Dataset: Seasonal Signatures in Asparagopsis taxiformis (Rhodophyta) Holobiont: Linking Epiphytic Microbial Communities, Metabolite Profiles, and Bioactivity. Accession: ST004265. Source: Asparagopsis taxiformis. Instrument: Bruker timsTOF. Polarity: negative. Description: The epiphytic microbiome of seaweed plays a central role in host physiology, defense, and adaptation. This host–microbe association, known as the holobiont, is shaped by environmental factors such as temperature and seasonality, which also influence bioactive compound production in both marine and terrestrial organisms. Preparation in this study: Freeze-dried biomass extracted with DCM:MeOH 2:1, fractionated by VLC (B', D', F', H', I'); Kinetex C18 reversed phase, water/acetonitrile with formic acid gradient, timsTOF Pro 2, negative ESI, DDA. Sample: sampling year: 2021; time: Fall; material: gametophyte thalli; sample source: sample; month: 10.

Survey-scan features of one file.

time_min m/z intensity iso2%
0.28 192.912 1.2e3 -
0.37 143.916 2.3e3 -
0.48 236.937 3.0e3 -
0.48 342.985 2.8e3 -
0.48 486.912 2.5e3 -
0.48 274.965 1.9e3 -
0.51 110.944 2.9e3 -
0.51 430.951 2.2e3 -
0.51 101.024 2.2e3 -
0.54 138.921 2.8e3 -
0.54 302.934 2.7e3 -
0.54 304.932 2.7e3 -
0.54 482.998 2.4e3 -
0.58 461.006 3.0e3 -
0.58 252.738 2.2e3 -
0.58 441.017 1.8e3 -
0.61 471.034 2.2e3 -
0.64 172.994 2.8e3 -
0.64 173.013 2.7e3 -
0.64 132.982 2.6e3 -
0.64 459.016 2.4e3 -
0.64 401.028 2.4e3 -
0.64 374.992 2.2e3 -
0.64 101.010 1.9e3 -
0.67 220.996 2.4e3 -
0.69 134.895 2.5e3 -
0.71 104.954 1.6e3 -
0.73 188.906 2.0e3 -
0.74 312.823 1.1e3 -
0.78 168.947 2.1e3 -
0.78 170.944 1.8e3 -
1.02 143.916 1.2e3 -
1.11 114.934 1.5e3 -
1.33 226.831 1.4e3 -
1.40 121.030 1.6e3 -
1.40 100.973 1.2e3 -
1.54 226.830 1.3e3 -
1.56 255.233 1.5e3 -
1.56 114.934 1.3e3 -
1.57 148.962 1.8e3 -
